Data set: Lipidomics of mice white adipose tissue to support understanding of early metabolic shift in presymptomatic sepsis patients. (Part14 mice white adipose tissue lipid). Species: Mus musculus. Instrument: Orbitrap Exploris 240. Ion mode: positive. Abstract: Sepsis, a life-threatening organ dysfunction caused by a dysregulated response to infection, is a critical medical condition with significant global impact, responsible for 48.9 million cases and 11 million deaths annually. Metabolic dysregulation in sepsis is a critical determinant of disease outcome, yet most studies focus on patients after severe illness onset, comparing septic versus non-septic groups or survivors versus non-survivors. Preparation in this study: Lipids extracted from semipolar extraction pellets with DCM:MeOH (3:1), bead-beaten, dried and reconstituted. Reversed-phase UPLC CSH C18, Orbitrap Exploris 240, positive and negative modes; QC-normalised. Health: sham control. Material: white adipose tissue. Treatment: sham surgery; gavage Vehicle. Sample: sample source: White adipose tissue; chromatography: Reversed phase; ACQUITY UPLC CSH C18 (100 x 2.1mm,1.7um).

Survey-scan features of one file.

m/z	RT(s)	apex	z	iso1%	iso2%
817.669	940	1.2e6	1	55	16
868.779	940	1.2e6	1	49	17
854.762	940	7.9e5	1	47	-
840.743	940	7.2e5	1	60	-
880.719	940	3.1e6	1	65	19
936.781	940	1.3e6	1	70	30
777.637	940	1.3e6	1	54	-
814.727	940	1.3e6	1	48	-
786.697	941	3.3e6	1	54	-
791.653	941	1.7e6	1	48	-
828.745	941	9.7e5	1	61	-
885.674	941	8.5e5	1	68	-
807.627	941	8.4e5	1	54	26
842.761	941	7.6e5	1	63	27
778.729	942	3.3e6	1	54	16
952.775	943	5.0e6	2	134	-
764.712	943	3.0e6	1	51	10
757.611	943	2.8e6	1	50	18
952.275	943	2.5e6	-	-	-
1304.440	944	8.2e5	1	122	-
762.697	944	3.6e6	1	52	-
767.653	945	2.4e6	1	54	16
818.761	945	1.9e6	1	57	18
804.745	945	1.1e6	1	61	-
792.707	945	1.1e6	1	57	19
783.626	945	1.0e6	1	49	18
758.680	945	7.5e5	1	59	-
818.722	946	2.2e6	1	54	22
874.785	946	1.2e6	1	59	22
823.679	946	1.2e6	1	46	13
798.700	946	7.7e5	1	63	-
865.669	948	1.1e6	1	53	-
844.738	949	4.2e6	1	60	19
849.695	949	1.7e6	1	60	17
886.787	949	9.6e5	1	59	-
900.800	950	1.7e6	1	59	28
806.761	950	9.6e5	1	51	14
755.653	950	8.4e5	1	54	15
875.710	950	4.2e6	1	60	20
926.816	950	3.8e6	1	66	23
912.802	950	2.7e6	1	60	21
891.684	950	2.5e6	1	59	24
1421.023	950	2.0e6	1	82	42
750.697	950	1.4e6	1	52	21
1277.354	951	7.8e5	1	105	77
924.801	952	5.8e6	1	66	-
1447.038	952	2.8e6	1	91	43
989.284	952	2.4e6	2	176	-
917.700	952	5.3e6	1	57	28
938.818	953	5.4e6	1	73	25
1473.053	953	1.6e6	1	83	37
776.712	953	7.9e5	1	55	-
728.659	954	2.1e6	1	43	12
683.601	954	1.7e6	1	45	12
705.583	954	5.2e6	1	47	12
742.675	954	2.8e6	1	46	11
721.553	954	1.1e6	1	38	-
838.731	954	8.9e5	1	69	-
806.721	956	1.7e6	1	52	16
832.736	956	1.7e6	1	62	29
862.785	956	1.0e6	1	55	15
888.801	956	9.4e5	1	64	21
837.695	956	8.5e5	1	38	-
811.680	956	8.4e5	1	59	13
858.752	958	8.8e5	1	65	-
788.713	958	3.2e6	1	53	-
793.668	958	2.3e6	1	56	-
762.697	958	1.9e6	1	56	-
767.653	958	1.4e6	1	54	-
809.642	958	1.2e6	1	50	-
844.777	958	1.0e6	1	52	-
830.761	958	7.2e5	1	60	-
1026.794	960	3.3e6	2	145	-
1026.293	960	1.6e6	-	-	-
768.708	964	7.6e5	1	48	-
764.713	964	2.5e6	1	55	17
769.669	964	1.8e6	1	52	16
820.776	964	1.6e6	1	61	17
806.760	964	9.3e5	1	53	-
1423.038	965	2.5e6	1	86	44
820.738	965	1.7e6	1	62	17
1449.054	965	1.3e6	1	77	43
876.799	965	1.0e6	1	50	17
790.728	965	1.0e6	1	57	-
825.695	965	8.3e5	1	38	10
902.816	966	3.6e6	1	60	18
851.710	966	3.1e6	1	55	16
888.802	966	1.9e6	1	65	24
867.684	966	1.6e6	1	58	22
1063.803	967	3.0e6	2	143	-
1063.303	967	1.3e6	-	-	-
914.818	968	4.8e6	1	68	22
893.700	968	4.0e6	1	66	25
202.078	969	1.5e6	-	-	-
940.833	970	6.6e6	1	68	25
919.715	970	6.5e6	1	60	26
926.817	970	5.3e6	1	67	-
1100.312	974	9.9e5	2	210	-
884.855	981	1.6e6	-	-	-
833.748	981	1.2e6	-	-	-
